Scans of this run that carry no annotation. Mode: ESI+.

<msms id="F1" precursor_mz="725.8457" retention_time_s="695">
<m_z>709.468 708.490 707.743 707.468 706.674 706.500 689.474 600.273 568.290 550.337 544.363 527.415 526.405 490.275 489.346 472.333 471.368 310.233</m_z>
<int>0.062 0.462 0.035 1.000 0.032 0.213 0.070 0.032 0.042 0.033 0.040 0.114 0.350 0.046 0.180 0.030 0.056 0.028</int>
</msms>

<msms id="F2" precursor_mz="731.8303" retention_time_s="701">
<m_z>714.501 713.512 711.451 696.527 695.488 677.429 495.315 477.317 475.275 457.223 439.348 397.194 396.237 378.226 319.301 318.284 300.267 218.088</m_z>
<int>0.541 1.000 0.054 0.069 0.222 0.055 0.071 0.074 0.115 0.097 0.082 0.053 0.200 0.197 0.083 0.707 0.064 0.081</int>
</msms>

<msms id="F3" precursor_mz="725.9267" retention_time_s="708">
<m_z>708.458 707.619 707.428 689.498 667.555 491.336 490.352 489.332 472.344 471.333 454.451 453.326 444.336 443.407</m_z>
<int>0.120 0.044 0.204 0.043 0.027 0.037 0.213 1.000 0.054 0.274 0.024 0.074 0.045 0.101</int>
</msms>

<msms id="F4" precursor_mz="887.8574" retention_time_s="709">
<m_z>870.384 869.362 775.406 774.344 773.337 755.268 659.268 642.291 641.202 528.188 527.139 456.184 455.200 425.180 413.140 384.240 383.168 269.143</m_z>
<int>0.099 0.199 0.074 0.251 0.667 0.061 0.039 0.038 0.142 0.040 0.125 0.239 1.000 0.032 0.032 0.127 0.685 0.066</int>
</msms>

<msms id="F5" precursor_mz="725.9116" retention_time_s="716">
<m_z>709.418 708.455 707.471 706.504 705.422 693.551 689.377 688.354 687.531 544.437 490.370 489.368 480.455 472.364 471.369 453.409 444.345 443.337</m_z>
<int>0.036 0.291 0.638 0.189 0.160 0.049 0.084 0.055 0.153 0.041 0.272 1.000 0.115 0.042 0.245 0.078 0.044 0.105</int>
</msms>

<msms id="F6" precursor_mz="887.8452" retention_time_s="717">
<m_z>870.339 869.395 868.471 868.174 867.515 866.461 850.473 849.614 774.333 773.322 755.360 641.194 527.233 470.139 456.241 455.195 384.166 383.202</m_z>
<int>0.109 0.282 0.219 0.098 0.165 0.223 0.097 0.074 0.165 0.554 0.085 0.150 0.219 0.072 0.271 1.000 0.092 0.626</int>
</msms>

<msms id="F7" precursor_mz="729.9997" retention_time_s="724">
<m_z>713.541 712.474 711.462 710.473 694.515 693.495 675.478 502.483 495.350 493.339 492.396 474.204 473.236 455.232 412.137 396.196 318.243 300.248</m_z>
<int>0.210 0.304 0.944 0.162 0.329 0.484 0.153 0.307 0.158 0.124 0.183 0.125 0.484 0.154 0.238 0.120 1.000 0.322</int>
</msms>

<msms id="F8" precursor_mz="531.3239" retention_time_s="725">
<m_z>529.180 515.327 514.315 513.199 512.291 511.755 511.417 502.710 473.386 470.417 451.371 451.163 449.968 411.253 353.236 274.191 273.283 272.106</m_z>
<int>0.277 0.490 0.414 0.358 1.000 0.233 0.264 0.371 0.286 0.342 0.237 0.276 0.264 0.367 0.239 0.324 0.303 0.229</int>
</msms>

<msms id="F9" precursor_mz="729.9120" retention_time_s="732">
<m_z>725.400 712.414 711.436 710.503 709.453 708.502 694.575 693.402 691.434 509.362 394.224 393.279 319.319 318.304 307.284 301.272 300.335 282.222</m_z>
<int>0.074 0.245 0.497 0.700 0.510 0.476 0.143 0.155 0.087 0.176 0.083 0.256 0.189 1.000 0.167 0.124 0.275 0.114</int>
</msms>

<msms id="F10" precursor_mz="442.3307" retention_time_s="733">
<m_z>426.306 425.303 424.964 424.257 423.271 409.224 407.382 406.367 405.229 396.362 349.035 301.205 300.191 299.133 283.162 282.331 187.195 186.163</m_z>
<int>0.053 0.578 0.050 0.209 0.287 0.064 0.083 0.064 0.060 0.054 0.051 0.092 0.243 0.049 0.047 0.074 0.115 1.000</int>
</msms>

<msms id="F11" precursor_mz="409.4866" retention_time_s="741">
<m_z>391.264 381.247 351.208 339.160 321.193 311.142 286.120 285.142 283.128 270.137 269.163 267.137 265.110 251.100 245.102 225.139 212.158 211.131</m_z>
<int>0.530 0.294 0.343 0.183 0.226 0.141 0.113 0.386 0.200 0.268 1.000 0.341 0.174 0.164 0.135 0.153 0.157 0.566</int>
</msms>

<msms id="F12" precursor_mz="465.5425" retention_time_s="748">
<m_z>448.194 447.250 429.291 357.178 356.172 355.194</m_z>
<int>0.030 0.111 0.022 0.033 0.257 1.000</int>
</msms>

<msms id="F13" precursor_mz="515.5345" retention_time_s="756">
<m_z>499.344 498.317 497.122 496.291 485.296 483.344 471.308 468.198 459.248 458.373 457.329 452.167 439.065 417.215 416.283 415.168 403.023 301.260</m_z>
<int>0.303 0.490 0.154 0.428 0.192 0.154 0.271 0.224 0.271 0.276 0.976 0.209 0.156 0.231 0.347 1.000 0.190 0.157</int>
</msms>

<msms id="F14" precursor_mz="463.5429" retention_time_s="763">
<m_z>454.303 447.232 446.200 445.248 444.229 440.168 437.220 429.194 426.273 421.323 419.300 416.266 403.145 385.281 356.195 355.183 338.156 305.084</m_z>
<int>0.036 0.161 0.022 0.054 0.030 0.026 0.023 0.025 0.024 0.053 0.035 0.036 0.036 0.030 0.302 1.000 0.028 0.023</int>
</msms>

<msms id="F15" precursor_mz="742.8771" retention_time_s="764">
<m_z>725.532 724.510 723.465 723.272 722.601 722.315 708.490 707.394 706.556 689.515 688.618 679.471 602.451 601.534 407.236 355.378 354.345 300.268</m_z>
<int>0.962 1.000 0.293 0.230 0.361 0.200 0.227 0.275 0.775 0.222 0.458 0.184 0.186 0.614 0.209 0.189 0.818 0.347</int>
</msms>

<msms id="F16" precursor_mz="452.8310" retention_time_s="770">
<m_z>313.361 312.382 310.347 184.193 172.202</m_z>
<int>0.241 1.000 0.102 0.035 0.068</int>
</msms>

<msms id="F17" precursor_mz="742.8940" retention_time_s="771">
<m_z>725.574 724.531 723.454 722.533 707.492 706.552 689.556 688.494 601.496 525.259 407.274 355.283 354.297 300.262 282.253 265.221 264.263 247.228</m_z>
<int>0.388 0.713 0.189 0.205 0.200 1.000 0.171 0.428 0.230 0.114 0.122 0.202 0.826 0.262 0.137 0.124 0.110 0.128</int>
</msms>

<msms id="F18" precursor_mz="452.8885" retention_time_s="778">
<m_z>449.841 435.671 435.156 434.211 433.522 433.201 432.368 431.856 413.186 411.209 410.262 339.170 325.146 313.368 311.383 309.130 295.094 184.128</m_z>
<int>0.142 0.142 0.143 0.152 0.196 0.222 0.157 0.139 0.704 1.000 0.158 0.186 0.626 0.762 0.224 0.754 0.368 0.146</int>
</msms>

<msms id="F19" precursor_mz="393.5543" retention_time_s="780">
<m_z>377.322 376.276 375.245 336.184 335.181 323.185 311.215 310.207 309.183 305.215 295.198 291.163 269.145 268.149 267.145 251.179 249.162 223.187</m_z>
<int>0.286 0.208 0.434 0.121 0.361 0.430 0.196 0.115 0.715 0.135 0.107 0.182 0.577 1.000 0.343 0.214 0.199 0.127</int>
</msms>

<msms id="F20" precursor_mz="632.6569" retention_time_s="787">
<m_z>615.474 614.416 613.515 597.472 596.556 596.299 587.340 578.534 564.210 376.304 375.274 319.311 318.275 316.209 315.246 301.273 300.305 282.239</m_z>
<int>0.243 0.516 0.118 0.149 0.195 0.109 0.080 0.074 0.046 0.114 0.181 0.184 1.000 0.046 0.092 0.055 0.292 0.092</int>
</msms>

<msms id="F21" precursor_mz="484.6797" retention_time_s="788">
<m_z>467.414 466.237 446.673 427.380 405.187 403.117 394.413 367.180 315.225 301.301 300.375 300.221 283.236 282.323 240.280 229.186 228.229 212.115</m_z>
<int>0.029 0.026 0.031 0.087 0.037 0.041 0.362 0.044 0.139 0.048 0.053 0.206 0.047 0.099 0.044 0.189 1.000 0.046</int>
</msms>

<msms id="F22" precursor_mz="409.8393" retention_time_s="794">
<m_z>393.283 392.340 391.269 367.338 321.170 293.187 285.126 284.123 283.141 269.193 267.073 265.119 249.183 243.209 239.070 215.138 189.051 125.165</m_z>
<int>0.939 0.396 1.000 0.172 0.223 0.159 0.336 0.281 0.467 0.243 0.305 0.219 0.147 0.156 0.145 0.174 0.183 0.162</int>
</msms>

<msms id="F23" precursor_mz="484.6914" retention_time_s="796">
<m_z>476.294 467.204 466.265 445.175 427.238 406.945 406.040 405.179 403.181 394.386 367.209 315.189 300.224 283.263 265.238 256.231 255.182 228.193</m_z>
<int>0.174 0.190 0.403 0.197 0.265 0.194 0.168 0.230 0.374 0.562 0.195 0.354 0.175 0.406 0.161 0.173 0.151 1.000</int>
</msms>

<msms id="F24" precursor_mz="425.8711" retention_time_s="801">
<m_z>409.310 408.306 407.259 397.275 381.279 379.232 363.271 339.172 337.176 311.192 309.183 301.131 299.096 285.144 283.165 281.093 255.106 239.172</m_z>
<int>0.764 0.375 1.000 0.295 0.252 0.396 0.148 0.135 0.176 0.136 0.169 0.332 0.151 0.361 0.731 0.184 0.350 0.125</int>
</msms>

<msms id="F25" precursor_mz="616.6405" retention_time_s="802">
<m_z>599.428 598.489 597.440 582.456 581.657 571.309 539.352 499.334 395.308 361.292 360.306 354.235 342.246 318.348 303.256 302.205 301.362 301.224</m_z>
<int>0.443 0.982 0.173 0.077 0.081 0.093 0.062 0.163 0.060 0.110 0.373 0.081 0.123 0.147 0.060 0.226 0.177 1.000</int>
</msms>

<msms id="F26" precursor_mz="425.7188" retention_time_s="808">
<m_z>409.299 408.343 407.229 397.266 391.189 383.249 381.274 379.267 337.099 301.082 299.154 285.109 283.146 267.179 265.128 255.189 160.962 159.097</m_z>
<int>0.306 0.768 1.000 0.128 0.158 0.121 0.221 0.183 0.125 0.179 0.133 0.141 0.339 0.104 0.131 0.225 0.326 0.116</int>
</msms>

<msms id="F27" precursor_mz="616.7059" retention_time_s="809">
<m_z>600.291 599.426 598.504 597.543 597.203 581.421 538.278 537.276 536.204 535.262 499.331 483.447 409.319 360.273 319.327 318.279 301.269 300.353</m_z>
<int>0.115 0.362 0.767 0.145 0.317 0.183 0.103 0.384 0.187 1.000 0.298 0.109 0.118 0.278 0.131 0.844 0.521 0.212</int>
</msms>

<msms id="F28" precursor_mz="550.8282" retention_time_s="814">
<m_z>533.506 532.495 371.320 370.759 370.272 301.210 300.274 295.251 294.259 283.265 282.295</m_z>
<int>0.041 0.119 0.032 0.086 0.123 0.031 0.178 0.183 1.000 0.024 0.074</int>
</msms>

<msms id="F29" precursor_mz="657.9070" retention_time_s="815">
<m_z>641.599 640.541 639.549 622.484 621.519 604.529 603.538 399.332 382.285 381.305 339.323 330.248 312.260 310.221 300.227 294.308 282.324 265.216</m_z>
<int>0.053 0.274 1.000 0.097 0.354 0.053 0.100 0.085 0.078 0.289 0.124 0.053 0.077 0.046 0.138 0.080 0.093 0.096</int>
</msms>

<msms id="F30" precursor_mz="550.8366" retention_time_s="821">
<m_z>533.574 532.505 514.451 370.740 370.270 301.274 300.273 296.318 295.262 294.266 282.220 266.163</m_z>
<int>0.051 0.074 0.023 0.043 0.079 0.041 0.178 0.128 0.214 1.000 0.099 0.021</int>
</msms>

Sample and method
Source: Fungi
MS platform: amaZon X
Preparation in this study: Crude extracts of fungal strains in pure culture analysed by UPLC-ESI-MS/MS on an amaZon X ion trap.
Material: crude extract of pure fungal culture
Setting: root endosphere isolate
Method: UPLC-ESI-MS/MS, amaZon X
Title: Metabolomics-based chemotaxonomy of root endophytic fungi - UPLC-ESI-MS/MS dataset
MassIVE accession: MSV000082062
